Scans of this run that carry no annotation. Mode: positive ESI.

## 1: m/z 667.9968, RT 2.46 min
656.265:5 624.036:5 623.033:17 622.026:100 614.651:4 602.008:6 591.819:6 589.102:5 558.015:6 545.462:5 539.998:11 521.569:5 519.149:4 514.056:5 512.212:4 498.437:5 476.010:5 474.806:5 469.776:4 464.700:4 455.991:5 449.476:5 398.210:5 392.993:5 388.928:4 343.034:4 312.826:5 222.097:5 204.948:5 201.080:7 155.126:6 147.112:5 135.003:5 131.962:4 129.103:5 128.092:5

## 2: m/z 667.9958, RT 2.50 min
666.060:5 628.683:5 628.354:6 624.042:10 623.026:13 622.025:100 602.012:8 556.665:5 541.003:5 540.007:7 477.978:6 475.240:5 466.014:5 465.078:5 431.004:5 424.209:6 416.961:5 416.181:5 411.230:8 404.726:6 401.178:6 377.424:5 377.161:8 368.874:6 356.887:6 351.945:5 349.400:6 308.120:6 299.985:5 262.121:5 228.971:5 198.119:5 178.011:7 152.053:5 136.060:5 129.103:6

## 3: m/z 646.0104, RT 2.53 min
644.132:11 644.003:100 631.256:9 622.054:11 599.236:9 597.152:11 581.139:11 579.773:11 575.201:9 571.807:11 567.266:9 564.010:11 540.766:11 537.119:13 502.043:11 477.016:11 466.220:9 456.198:10 431.889:13 410.895:12 397.869:10 371.121:10 359.256:10 341.101:10 308.130:9 289.036:9 231.147:12 205.082:11 201.131:15 191.073:9 175.071:9 171.135:12 152.060:10 136.059:11 124.038:11 110.066:11

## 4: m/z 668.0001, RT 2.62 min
658.485:7 630.356:6 625.344:6 624.033:14 623.027:23 622.142:8 622.026:100 602.005:9 592.425:6 583.935:7 582.027:6 568.817:6 557.478:7 554.957:7 540.018:14 531.791:7 507.906:7 504.043:7 502.453:7 495.022:6 481.486:6 477.979:7 461.219:6 434.992:6 425.181:6 415.981:7 395.942:6 387.951:6 377.215:8 372.196:6 364.108:8 316.144:6 269.941:7 195.114:6 185.009:6 136.071:6

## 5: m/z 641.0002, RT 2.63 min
637.958:18 618.119:13 603.028:23 602.133:11 602.021:100 591.205:12 583.016:12 582.015:17 572.702:11 563.963:13 540.011:16 538.000:13 529.993:10 515.998:10 498.015:11 471.093:12 464.396:12 463.967:11 462.558:12 447.971:11 446.709:12 436.134:13 429.291:11 381.188:13 380.462:14 377.440:14 373.952:11 349.020:11 341.094:11 327.029:12 319.203:12 316.944:12 269.995:11 201.086:10 138.988:13 129.103:13

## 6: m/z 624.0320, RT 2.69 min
624.032:2 622.028:100 558.015:4 541.006:2 540.004:12 477.988:5 475.993:3 457.980:1 455.988:3 415.970:2 413.974:2 393.971:2 331.952:2

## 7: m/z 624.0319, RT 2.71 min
624.031:2 622.029:100 558.016:5 541.009:2 540.005:11 477.988:5 475.991:3 455.985:2 415.971:2 413.976:2 393.970:3 351.958:2 331.952:1

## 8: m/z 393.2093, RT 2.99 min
393.208:100 373.967:30 365.819:16 347.991:16 347.227:16 343.167:21 340.158:21 333.223:14 319.995:17 313.152:17 306.867:14 289.944:23 283.102:16 271.931:17 270.023:15 234.936:15 178.091:15 178.062:17 170.002:14 141.063:16 136.081:27 129.103:35 120.079:28 79.104:14

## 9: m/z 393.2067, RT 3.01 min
393.209:100 391.354:7 375.193:6 371.701:6 359.161:6 340.155:6 309.985:6 307.132:10 306.863:6 299.986:6 275.116:6 269.984:6 257.084:6 254.950:6 202.896:6 172.108:6 167.077:6 152.072:6 149.022:6 144.978:6 120.976:10 120.081:8 110.073:14

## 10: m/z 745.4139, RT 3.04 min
745.418:100 743.058:6 739.324:7 726.341:7 716.611:7 624.041:7 622.025:11 619.729:6 617.361:12 615.613:7 602.015:17 596.059:7 593.307:7 582.335:8 532.939:7 482.286:6 470.303:7 468.992:7 462.288:7 462.258:7 460.222:7 454.287:6 426.245:7 400.457:7 399.235:10 397.662:7 393.948:7 382.207:12 315.719:7 253.164:8 248.129:7 200.107:7 176.107:7 157.130:7 157.113:6 147.078:6

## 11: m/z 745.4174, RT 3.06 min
745.418:100 743.372:3 727.404:4 706.927:3 705.981:7 701.396:4 656.719:3 622.024:5 617.368:3 600.345:4 555.365:4 549.822:3 545.746:3 537.659:3 492.709:3 486.271:3 483.253:3 480.526:3 461.074:3 453.269:4 399.232:5 382.203:3 352.238:3 326.924:3 313.197:3 254.169:5 253.164:11 248.120:4 244.124:4 243.142:5 225.130:4 204.088:4 147.072:3 130.051:3 129.103:4 115.086:5

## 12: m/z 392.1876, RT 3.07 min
376.949:58 373.956:77 351.001:57 346.657:56 340.815:59 329.176:77 311.171:79 309.673:66 309.141:62 305.130:53 303.129:77 287.975:57 270.977:54 262.137:53 258.969:59 254.123:74 241.127:54 231.110:100 204.087:55 197.003:53 183.078:54 173.013:62

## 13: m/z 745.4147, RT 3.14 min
745.415:100 728.369:14 723.988:10 720.442:11 716.867:10 705.984:13 701.418:14 696.299:11 685.986:10 628.758:10 622.025:27 606.336:10 589.967:12 585.860:13 577.532:10 530.410:12 525.262:11 521.574:10 490.873:10 480.265:10 475.175:12 428.220:12 417.079:12 411.186:10 406.474:11 399.164:10 370.164:11 352.360:10 317.107:10 261.153:10 253.164:11 252.143:10 244.136:10 211.151:10 191.247:11 127.077:11

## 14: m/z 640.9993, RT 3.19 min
637.970:17 635.930:16 621.107:19 619.937:24 612.846:16 603.028:31 602.024:100 582.006:28 571.108:18 562.038:22 542.223:18 510.187:18 502.587:18 460.198:16 456.000:28 407.200:16 400.179:17 387.677:19 382.020:22 310.949:17 307.994:16 250.036:17 245.067:18 244.093:18 243.142:16 240.147:16 235.116:16 228.062:17 217.075:23 189.090:16 178.065:16 173.096:16 172.108:18 129.099:24 110.068:16 102.053:16

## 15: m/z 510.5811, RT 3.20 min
488.281:58 483.218:20 436.234:17 417.243:37 416.165:17 398.707:16 379.689:25 337.190:55 304.162:28 296.164:19 287.133:29 269.124:20 267.140:18 266.127:28 261.111:17 258.107:23 241.134:17 227.110:16 215.142:20 209.099:19 201.086:27 186.088:20 183.110:24 175.120:57 173.095:39 157.126:21 155.083:34 138.064:19 137.074:16 136.076:100 129.065:21 116.072:26 112.089:16 111.070:15 110.069:93 102.058:27

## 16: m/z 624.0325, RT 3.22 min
624.031:3 622.028:100 558.014:4 541.009:2 540.005:12 477.988:4 475.993:2 455.986:2 415.973:2 413.976:2 393.968:3 351.962:1 331.954:2 289.942:1

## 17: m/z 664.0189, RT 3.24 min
623.047:15 622.030:100 602.010:14 592.306:14 592.299:15 587.345:14 586.299:13 581.759:12 560.315:12 529.293:16 519.984:22 513.483:12 507.736:12 486.324:14 464.243:13 402.180:12 401.195:12 393.787:12 381.378:12 372.730:14 339.681:12 321.688:13 309.103:15 279.095:15 223.107:17 214.129:12 214.103:13 211.001:15 201.139:12 199.112:12 198.117:12 187.142:46 158.044:12 146.839:15 136.072:30 129.106:21

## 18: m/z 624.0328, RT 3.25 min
624.032:3 622.028:100 558.015:4 541.005:2 540.005:13 477.988:5 475.994:3 457.979:1 455.984:2 415.970:1 413.977:2 393.970:3 351.960:2 331.952:2

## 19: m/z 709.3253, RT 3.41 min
706.004:26 700.323:14 698.312:13 686.993:14 665.701:15 650.741:17 650.340:14 640.803:14 631.246:14 628.714:14 592.619:14 581.307:14 534.760:14 487.726:17 471.668:15 471.197:21 424.706:15 414.234:15 412.208:13 323.672:16 301.111:14 297.176:14 285.085:15 283.129:15 280.163:13 261.108:15 245.125:20 244.127:100 240.132:18 231.920:13 227.106:31 213.088:14 206.984:14 178.070:13 159.080:14 147.076:30

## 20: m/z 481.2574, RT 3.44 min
481.260:100 479.258:7 458.259:5 457.121:5 454.211:6 418.022:5 379.201:5 375.197:5 373.014:5 371.689:5 359.441:6 354.245:5 326.183:5 324.102:5 318.771:5 312.175:5 307.886:5 294.175:5 281.190:5 275.119:5 264.088:5 250.061:5 248.901:5 245.803:5 230.126:5 229.127:8 223.187:5 195.084:5 171.073:5 157.100:5 130.051:5 129.103:5 127.078:5 120.078:12 116.035:5 110.073:9

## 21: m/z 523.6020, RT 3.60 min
514.304:21 469.746:19 447.224:19 434.838:19 425.261:21 394.205:22 388.167:21 379.200:23 370.210:30 348.162:32 326.153:22 325.206:21 309.122:24 290.101:31 270.071:22 269.125:24 266.112:22 261.155:29 245.170:28 244.169:36 240.136:27 226.117:35 213.088:26 211.143:20 209.129:21 203.119:71 187.107:24 183.149:34 181.093:21 158.100:41 147.111:45 136.076:32 133.059:20 130.063:25 129.102:100 104.053:25

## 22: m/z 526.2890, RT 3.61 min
526.289:100 506.159:19 489.208:22 470.765:16 464.752:21 426.243:16 426.196:17 413.189:20 403.242:18 401.119:19 371.181:17 363.203:17 357.256:17 356.857:17 306.137:17 290.102:19 244.165:76 230.108:16 215.135:22 211.146:16 209.132:22 203.119:42 197.163:19 186.094:20 171.078:25 170.116:16 159.109:24 158.099:32 153.103:17 147.113:49 131.079:16 130.084:25 130.076:20 130.067:20 129.102:47 112.088:23

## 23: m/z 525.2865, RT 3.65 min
525.287:100 514.291:3 503.788:3 490.243:3 453.240:3 440.211:3 431.116:3 389.159:4 376.173:3 365.891:2 357.250:2 326.164:3 302.138:3 290.094:3 286.105:3 244.163:16 244.128:3 226.156:4 224.094:3 213.121:3 209.133:3 203.117:3 197.166:3 196.077:2 189.085:4 187.107:4 185.085:3 183.114:3 171.073:3 159.094:3 157.058:4 147.109:7 130.102:3 129.101:10 120.079:4 112.091:3

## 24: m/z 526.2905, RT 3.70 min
526.287:69 522.288:20 514.286:19 506.178:23 495.802:18 490.276:17 456.316:22 455.221:18 420.194:18 374.153:17 357.253:32 321.116:18 290.098:19 274.146:17 252.106:19 244.165:91 237.067:18 226.154:23 217.082:22 215.132:20 214.192:21 213.088:29 211.148:32 204.068:22 199.073:20 197.165:30 189.085:26 185.092:17 157.057:34 153.099:24 147.111:44 136.076:24 130.049:19 129.101:100 120.079:23 110.070:50

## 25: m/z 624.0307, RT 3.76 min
624.030:2 622.029:100 558.014:4 541.007:2 540.006:12 478.990:1 477.989:4 475.993:2 457.982:1 455.985:2 415.973:2 413.977:2 393.971:2 331.953:2 129.101:4

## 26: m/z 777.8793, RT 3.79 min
728.150:17 682.697:20 518.250:16 444.153:18 428.228:20 405.167:17 388.149:23 387.149:45 369.145:18 317.114:31 316.115:100 301.145:16 298.103:17 288.119:45 286.104:23 262.104:17 258.111:22 246.081:19 245.073:50 244.094:28 230.154:20 227.065:84 217.079:26 215.139:18 215.096:32 201.088:24 199.146:17 189.089:17 181.105:19 181.066:22 159.076:25 143.117:23 143.080:18 134.073:21 133.059:52 129.107:28

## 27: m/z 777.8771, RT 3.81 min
776.054:14 725.638:14 650.875:14 540.505:13 500.186:14 412.170:24 388.155:23 387.151:31 385.152:14 375.170:16 373.128:14 360.188:15 355.182:13 355.129:23 317.119:15 316.112:100 289.116:14 288.119:41 270.107:16 262.102:14 258.110:22 245.078:62 244.093:31 243.133:18 228.072:16 227.066:58 217.082:23 215.108:21 201.086:16 199.101:14 189.085:16 187.070:35 159.078:29 143.116:27 133.062:34 129.102:37

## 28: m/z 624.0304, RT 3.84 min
624.031:3 622.028:100 558.017:4 541.004:2 540.006:12 477.988:5 475.991:2 455.987:3 415.972:2 413.976:2 393.969:3 351.961:1 331.954:1 289.944:1 129.102:2

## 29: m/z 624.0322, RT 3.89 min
624.031:3 622.028:100 558.015:4 541.009:2 540.005:11 477.989:5 475.991:3 457.982:1 455.985:3 415.971:2 413.977:2 393.972:3 351.960:1 331.953:2 289.942:1 129.102:1

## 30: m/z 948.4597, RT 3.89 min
944.198:9 883.459:6 866.182:6 732.737:6 716.537:7 608.783:7 601.542:6 514.652:7 486.209:9 484.187:7 478.165:6 437.178:7 414.192:7 388.158:11 387.147:47 369.137:8 367.175:6 364.678:6 327.173:8 317.119:16 316.111:100 315.097:7 304.117:8 302.155:6 289.113:12 288.121:29 258.109:6 245.074:22 229.109:7 227.063:25 215.129:8 189.084:9 187.072:17 133.059:12 129.099:9 128.089:6

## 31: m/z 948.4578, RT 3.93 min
943.450:11 928.961:12 890.446:10 871.039:11 815.391:12 700.360:11 643.329:12 619.235:11 611.233:12 509.742:12 486.214:22 484.161:15 472.212:11 402.168:13 388.153:29 387.149:64 386.237:10 369.138:13 359.143:13 317.116:31 316.113:100 301.149:23 298.101:11 288.119:33 259.116:11 258.110:12 246.078:11 244.136:13 227.065:33 217.086:12 215.103:14 187.070:14 171.111:12 159.075:19 144.062:12 129.102:17

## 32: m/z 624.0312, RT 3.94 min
624.029:2 622.029:100 558.016:4 541.009:1 540.005:13 478.986:1 477.989:5 475.991:3 457.981:1 455.989:3 415.973:2 413.978:2 393.969:3 351.960:1 331.953:1 289.946:1

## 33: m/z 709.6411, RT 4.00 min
619.305:11 585.250:16 525.264:17 514.252:11 443.206:10 442.239:24 424.216:15 415.160:15 387.167:10 359.150:11 355.161:13 344.127:10 332.130:12 274.103:15 257.196:10 244.129:20 240.134:29 230.112:11 227.064:11 226.119:20 219.079:10 213.086:29 212.142:10 211.143:10 195.111:14 187.144:11 187.073:18 185.089:22 184.107:10 159.075:19 154.057:10 129.102:100 120.079:11 106.050:22 104.051:12 102.053:14

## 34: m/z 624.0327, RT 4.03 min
624.031:2 622.029:100 558.015:4 541.008:1 540.005:10 477.988:4 475.991:2 457.979:1 455.987:2 415.972:2 413.974:2 393.970:3 351.959:1 331.952:1

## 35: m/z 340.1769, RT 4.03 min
338.175:92 337.663:94 316.034:62 295.990:64 295.193:81 292.937:65 267.117:69 258.938:67 249.250:65 243.894:64 242.134:88 241.141:92 240.147:64 235.128:71 226.086:64 223.083:64 222.848:65 218.102:72 212.870:76 207.063:100 195.047:81 191.021:72 189.961:81 189.040:81 186.124:92 183.117:85 181.097:97 171.037:90 167.041:67 166.992:78 165.074:93 163.035:82 161.064:65 154.992:65 120.082:90 111.041:82

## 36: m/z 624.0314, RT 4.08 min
624.031:2 622.029:100 558.016:4 541.006:1 540.004:13 477.988:6 475.993:3 457.980:1 455.987:3 415.972:2 413.976:2 393.970:3 353.954:1 351.960:1 331.953:2 289.942:1 129.103:1

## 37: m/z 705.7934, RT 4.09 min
700.305:17 669.350:17 645.020:18 643.998:29 622.820:15 592.323:23 591.315:15 570.250:17 569.250:48 530.193:18 421.171:20 396.220:17 383.156:14 359.193:17 358.180:15 357.180:14 350.658:14 341.181:14 313.220:17 244.128:34 240.135:29 231.097:18 230.150:21 226.118:42 217.099:16 217.076:15 215.136:26 213.085:35 212.103:15 207.111:43 196.105:17 187.070:22 159.077:27 129.101:100 120.080:18 102.053:24

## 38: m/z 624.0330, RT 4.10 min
624.031:2 622.028:100 558.015:4 541.008:1 540.005:12 477.988:5 475.993:3 455.987:3 415.971:1 413.974:2 393.969:3 351.959:1 331.953:2 289.943:1

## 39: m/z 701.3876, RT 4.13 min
701.391:100 696.837:3 696.338:3 694.342:4 674.211:3 655.338:2 645.029:3 644.012:7 622.019:5 616.690:3 595.325:3 586.877:3 583.355:3 565.792:3 488.983:3 456.228:3 423.240:3 413.085:3 354.181:4 354.103:3 323.146:4 293.152:3 291.094:3 230.117:3 227.129:3 226.125:3 216.102:3 214.153:3 213.087:3 195.089:3 185.127:3 171.118:3 129.101:6 123.056:3 111.081:3 110.071:4

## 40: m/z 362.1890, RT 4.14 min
362.191:100 358.148:41 339.673:41 337.196:82 330.934:39 324.220:37 319.184:37 310.904:39 307.153:35 302.999:39 302.002:38 296.850:36 285.959:41 283.159:41 278.031:37 272.087:44 266.119:37 266.087:51 261.133:37 254.922:42 245.937:40 245.188:38 242.776:44 242.119:44 233.121:41 216.899:41 200.175:35 193.045:35 189.046:46 182.996:37 153.021:39 142.055:37 134.146:47 133.095:35 111.055:40 110.067:41

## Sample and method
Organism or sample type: Homo sapiens
Mass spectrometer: maXis
Study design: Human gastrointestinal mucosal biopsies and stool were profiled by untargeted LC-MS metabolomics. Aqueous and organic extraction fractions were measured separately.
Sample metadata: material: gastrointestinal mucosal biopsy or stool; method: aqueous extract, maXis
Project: Human dataset
Keywords: Human, Gastrointestinal tract
Accession: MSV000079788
